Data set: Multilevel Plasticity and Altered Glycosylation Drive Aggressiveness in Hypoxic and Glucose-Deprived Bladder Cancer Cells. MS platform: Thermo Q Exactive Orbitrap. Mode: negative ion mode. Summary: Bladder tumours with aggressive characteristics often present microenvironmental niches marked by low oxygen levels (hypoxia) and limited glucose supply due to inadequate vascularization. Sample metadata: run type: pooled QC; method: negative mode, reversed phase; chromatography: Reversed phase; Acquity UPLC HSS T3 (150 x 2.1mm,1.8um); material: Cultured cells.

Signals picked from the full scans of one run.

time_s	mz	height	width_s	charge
953	455.8101	1.1e5	9	-
953	346.8420	1.1e5	22	-
953	309.8797	1.0e5	6	-
953	289.8546	9.7e4	43	-
953	165.9022	8.8e4	6	-
955	169.9685	2.3e5	39	-
955	247.9242	2.1e5	21	-
955	445.8136	1.5e5	17	-
955	281.8850	1.5e5	15	-
955	207.9402	1.1e5	18	-
955	413.8419	1.0e5	27	-
955	484.7152	1.0e5	34	-
955	365.8408	1.0e5	8	-
956	384.8391	2.1e5	31	-
956	484.7631	1.7e5	27	-
956	197.9637	1.7e5	28	-
956	456.7707	1.2e5	16	-
956	380.8171	1.2e5	27	-
956	368.7957	1.1e5	12	-
956	153.8935	1.1e5	6	-
956	122.0321	1.0e5	27	-
956	207.8511	9.9e4	37	-
956	394.7949	9.4e4	19	-
956	327.8902	9.2e4	15	-
956	312.8345	8.0e4	8	-
957	366.8285	2.3e5	23	-
957	388.8167	1.3e5	19	-
957	285.8778	1.3e5	34	-
958	367.7871	2.9e5	34	-
958	328.8369	2.5e5	38	-
958	408.8121	2.5e5	34	-
958	208.9313	2.3e5	37	-
958	296.8647	2.1e5	33	-
958	515.7754	1.7e5	30	-
958	526.7487	1.5e5	44	-
958	422.7895	1.2e5	25	-
958	356.8434	1.2e5	54	-
958	244.9141	1.2e5	39	-
958	414.7563	1.1e5	8	-
958	281.8760	1.0e5	42	-
958	532.7662	9.7e4	30	-
958	463.7688	9.6e4	10	-
958	454.8193	9.3e4	42	-
958	121.9059	9.3e4	25	-
958	492.7726	8.5e4	10	-
958	316.8274	7.9e4	12	-
960	178.9970	1.7e5	10	-
960	178.9587	1.3e5	17	-
960	208.0111	1.0e5	41	-
960	452.7902	1.0e5	25	-
960	276.9079	9.4e4	50	-
960	412.8336	8.5e4	6	-
961	276.8588	3.3e5	31	-
961	269.9072	1.8e5	47	-
961	222.9262	1.7e5	44	-
961	304.9088	1.5e5	26	-
961	496.7882	1.2e5	38	-
961	198.9026	9.8e4	33	-
961	221.9473	9.4e4	14	-
961	385.7537	9.3e4	26	-
961	159.9300	7.6e4	17	-
962	322.8643	1.7e5	37	-
962	171.9042	1.2e5	56	-
962	207.9407	1.2e5	35	-
962	413.7804	1.0e5	18	-
962	448.7515	8.3e4	22	-
964	268.8254	3.0e5	42	-
964	302.8212	2.7e5	27	-
964	135.9012	1.5e5	38	-
964	441.7750	1.3e5	35	-
964	412.7723	1.3e5	31	-
964	158.9345	1.2e5	38	-
964	155.9091	1.2e5	48	-
964	150.9625	1.1e5	8	-
964	513.7177	1.1e5	33	-
964	390.7956	1.0e5	33	-
964	525.7390	8.7e4	16	-
964	142.8753	8.6e4	96	-
965	244.8851	1.8e5	58	-
965	393.7865	1.5e5	27	-
965	391.7910	1.3e5	63	-
965	203.8587	1.2e5	39	-
965	311.8189	8.5e4	28	-
965	167.8816	8.5e4	33	-
965	97.9585	8.1e4	26	-
965	317.8231	7.7e4	12	-
965	223.9023	7.7e4	24	-
966	247.8396	3.2e5	43	-
966	295.8443	2.3e5	41	-
966	245.8602	1.3e5	47	-
966	482.8129	8.7e4	66	-
966	98.9633	8.2e4	21	-
967	301.8628	2.6e5	38	-
967	469.7820	1.3e5	31	-
967	104.9198	1.1e5	58	-
967	391.8033	1.1e5	51	-
967	132.9222	1.0e5	37	-
967	512.7585	1.0e5	34	-
967	303.7848	8.4e4	49	-
967	197.8854	7.9e4	20	-
967	310.8722	7.3e4	9	-
967	102.9318	6.6e4	28	-
969	358.8113	2.2e5	34	-
969	169.8976	1.7e5	28	-
969	231.8543	1.4e5	42	-
969	207.9227	1.2e5	88	-
969	274.8758	1.1e5	56	-
969	419.7489	1.0e5	17	-
969	414.7568	9.3e4	26	-
969	277.9049	8.0e4	22	-
970	204.9316	2.4e5	26	-
970	175.9779	1.7e5	33	-
970	248.8478	1.3e5	74	-
970	278.8807	1.2e5	46	-
971	218.8858	1.7e5	39	-
971	183.8770	1.1e5	55	-
971	164.9473	1.0e5	116	-
971	447.7438	8.5e4	22	-
973	258.8736	7.3e4	13	-
974	211.8925	1.8e5	31	-
974	194.9276	1.0e5	71	-
974	235.9607	6.4e4	8	-
975	207.9412	1.1e5	37	-
975	275.9183	8.0e4	13	-
975	469.7992	7.5e4	14	-
975	261.8759	7.2e4	18	-
977	317.8812	8.1e4	39	-
977	352.8708	7.7e4	13	-
977	145.0501	6.8e4	24	-
978	281.8374	8.2e4	11	-
979	230.8783	8.9e4	29	-
981	178.9858	3.1e5	47	-
981	233.8800	8.9e4	100	-
981	236.8532	7.0e4	29	-
981	96.9624	6.3e4	8	-
983	350.8593	8.6e4	31	-
983	198.9064	6.1e4	9	-
985	226.9135	7.0e4	42	-
985	129.8666	6.6e4	8	-
985	330.8036	6.3e4	11	-
987	365.8851	7.3e4	17	-
988	357.8082	7.7e4	18	-
988	380.8171	6.7e4	17	-
990	166.8914	6.9e4	25	-
990	127.0393	6.4e4	34	-
990	252.9041	5.6e4	5	-
991	263.8666	8.4e4	25	-
991	233.9473	8.4e4	74	-
992	122.0240	7.6e4	24	-
994	321.8733	6.5e4	12	-
994	264.9148	6.3e4	17	-
995	176.9616	1.1e5	17	-
995	435.8218	7.2e4	26	-
995	92.9190	7.1e4	16	-
996	179.0035	1.1e5	11	-
996	156.0298	7.7e4	53	-
998	321.9058	7.2e4	11	-
998	97.9585	6.9e4	11	-
998	311.8193	5.8e4	13	-
999	178.9710	2.7e5	38	-
999	179.0430	1.7e5	20	-
999	198.8808	8.7e4	61	-
999	122.0321	8.2e4	62	-
999	379.8217	7.5e4	26	-
999	161.9326	6.3e4	11	-
1000	150.9204	7.0e4	26	-
1000	82.9531	5.9e4	18	-
1002	295.8329	8.1e4	25	-
1002	295.8943	7.7e4	11	-
1002	226.9814	6.7e4	17	-
1003	310.8721	7.3e4	28	-
1004	365.8853	6.9e4	30	-
1004	252.9042	6.6e4	44	-
1006	202.9611	7.9e4	91	-
1006	424.8193	6.9e4	12	-
1007	241.8942	1.0e5	104	-
1007	414.7565	5.6e4	13	-
1008	154.9469	6.2e4	5	-
1010	150.9940	1.4e5	9	-
1010	328.8862	7.2e4	25	-
1010	408.7916	6.6e4	26	-
1011	207.9414	8.4e4	25	-
1011	124.9829	8.3e4	17	-
1012	264.9642	5.8e4	7	-
1014	583.7464	6.9e4	40	-
1014	212.8975	6.3e4	13	-
1014	441.7751	6.3e4	25	-
1015	150.9711	1.9e5	21	-
1015	526.7488	8.6e4	48	-
1015	424.8192	6.9e4	32	-
1015	167.8816	5.8e4	16	-
1016	322.8525	7.6e4	41	-
1016	285.8781	7.2e4	5	-
1018	150.9926	2.2e5	25	-
1018	96.9644	1.3e5	26	-
1018	146.9481	9.7e4	22	-
1018	82.9531	8.5e4	12	-
1018	224.9277	7.5e4	17	-
1018	242.8769	7.1e4	11	-
1018	309.8609	7.0e4	9	-
